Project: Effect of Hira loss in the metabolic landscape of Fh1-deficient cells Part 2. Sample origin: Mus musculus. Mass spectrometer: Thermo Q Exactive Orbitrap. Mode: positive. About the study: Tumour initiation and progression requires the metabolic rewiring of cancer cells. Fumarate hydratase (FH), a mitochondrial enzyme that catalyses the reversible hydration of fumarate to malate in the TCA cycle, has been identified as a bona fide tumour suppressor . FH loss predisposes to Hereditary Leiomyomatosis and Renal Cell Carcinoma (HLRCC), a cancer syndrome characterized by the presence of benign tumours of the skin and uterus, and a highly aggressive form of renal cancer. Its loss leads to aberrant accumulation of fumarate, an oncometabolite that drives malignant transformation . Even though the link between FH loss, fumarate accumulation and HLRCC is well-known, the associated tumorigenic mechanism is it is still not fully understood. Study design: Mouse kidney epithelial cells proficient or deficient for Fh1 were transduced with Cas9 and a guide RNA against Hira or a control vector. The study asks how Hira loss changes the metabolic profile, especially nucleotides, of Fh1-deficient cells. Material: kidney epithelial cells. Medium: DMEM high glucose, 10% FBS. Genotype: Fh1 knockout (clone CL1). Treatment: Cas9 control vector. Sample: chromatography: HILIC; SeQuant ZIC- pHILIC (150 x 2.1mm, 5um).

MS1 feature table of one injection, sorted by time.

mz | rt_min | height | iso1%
549.064 | 8.25 | 2.1e5 | -
553.558 | 8.25 | 2.0e5 | -
472.555 | 8.25 | 2.0e5 | -
78.785 | 8.25 | 1.9e5 | -
871.078 | 8.25 | 1.8e5 | -
365.550 | 8.25 | 1.7e5 | -
552.559 | 8.25 | 1.6e5 | -
666.054 | 8.25 | 1.4e5 | -
554.556 | 8.25 | 1.4e5 | -
78.784 | 8.25 | 1.3e5 | -
526.557 | 8.25 | 1.3e5 | -
312.547 | 8.25 | 1.3e5 | -
416.556 | 8.25 | 1.2e5 | -
503.051 | 8.27 | 1.5e6 | -
551.061 | 8.27 | 1.3e6 | -
393.050 | 8.27 | 1.2e6 | -
721.054 | 8.27 | 1.2e6 | -
495.063 | 8.27 | 1.0e6 | -
287.044 | 8.27 | 8.0e5 | -
395.047 | 8.27 | 6.1e5 | -
79.229 | 8.27 | 6.0e5 | -
79.007 | 8.27 | 4.7e5 | -
389.056 | 8.27 | 4.6e5 | -
79.451 | 8.27 | 4.2e5 | -
873.075 | 8.27 | 3.2e5 | -
723.052 | 8.27 | 3.1e5 | -
874.072 | 8.27 | 2.9e5 | -
79.450 | 8.27 | 2.9e5 | -
79.673 | 8.27 | 2.2e5 | -
471.557 | 8.27 | 2.1e5 | -
713.566 | 8.27 | 1.8e5 | -
79.671 | 8.27 | 1.6e5 | -
654.072 | 8.27 | 1.4e5 | -
474.552 | 8.27 | 1.4e5 | -
232.043 | 8.27 | 1.4e5 | -
220.118 | 8.27 | 1.4e5 | -
367.547 | 8.27 | 1.3e5 | -
212.057 | 8.27 | 1.2e5 | -
551.561 | 8.27 | 1.2e5 | -
442.059 | 8.29 | 1.2e6 | 17
177.043 | 8.29 | 8.0e5 | -
609.057 | 8.29 | 7.0e5 | 23
662.060 | 8.29 | 6.2e5 | 10
505.048 | 8.29 | 5.0e5 | -
656.069 | 8.29 | 4.5e5 | 16
289.041 | 8.29 | 2.9e5 | -
419.552 | 8.29 | 2.8e5 | -
397.044 | 8.29 | 1.9e5 | -
502.050 | 8.29 | 1.8e5 | -
558.051 | 8.29 | 1.7e5 | -
449.048 | 8.29 | 1.5e5 | -
714.565 | 8.31 | 1.7e5 | -
88.076 | 8.31 | 1.6e5 | -
144.065 | 8.31 | 1.3e5 | -
129.055 | 8.35 | 7.1e5 | -
165.076 | 8.35 | 6.5e5 | -
147.065 | 8.35 | 4.9e5 | -
130.050 | 8.35 | 4.0e5 | -
111.044 | 8.35 | 2.8e5 | -
184.089 | 8.35 | 2.4e5 | -
177.087 | 8.35 | 1.7e5 | -
199.107 | 8.35 | 1.6e5 | -
234.108 | 8.35 | 1.6e5 | -
212.064 | 8.37 | 3.2e5 | -
212.179 | 8.37 | 2.4e5 | -
200.113 | 8.37 | 2.4e5 | -
243.109 | 8.37 | 2.0e5 | -
183.043 | 8.37 | 1.8e5 | -
364.117 | 8.37 | 1.6e5 | -
212.075 | 8.37 | 1.6e5 | -
212.123 | 8.37 | 1.3e5 | -
159.076 | 8.37 | 1.3e5 | -
304.086 | 8.37 | 1.2e5 | -
147.022 | 8.40 | 7.5e5 | -
131.081 | 8.40 | 4.2e5 | -
292.035 | 8.40 | 2.5e5 | -
246.095 | 8.40 | 1.4e5 | -
305.159 | 8.40 | 1.3e5 | -
403.232 | 8.42 | 9.0e5 | -
212.104 | 8.42 | 5.9e5 | -
240.142 | 8.42 | 4.5e5 | -
306.129 | 8.42 | 2.7e5 | -
151.053 | 8.44 | 8.6e5 | -
333.169 | 8.44 | 3.4e5 | -
416.156 | 8.44 | 3.0e5 | -
365.207 | 8.44 | 2.4e5 | -
212.112 | 8.44 | 2.4e5 | -
170.092 | 8.44 | 2.1e5 | -
172.097 | 8.44 | 1.6e5 | -
191.058 | 8.44 | 1.2e5 | -
124.087 | 8.46 | 4.9e5 | -
298.096 | 8.46 | 4.9e5 | -
230.113 | 8.46 | 4.0e5 | -
130.086 | 8.46 | 3.2e5 | -
188.035 | 8.46 | 2.5e5 | -
270.148 | 8.46 | 2.5e5 | -
256.165 | 8.46 | 2.0e5 | -
148.097 | 8.48 | 7.7e5 | -
328.153 | 8.48 | 4.4e5 | 29
401.195 | 8.48 | 4.1e5 | -
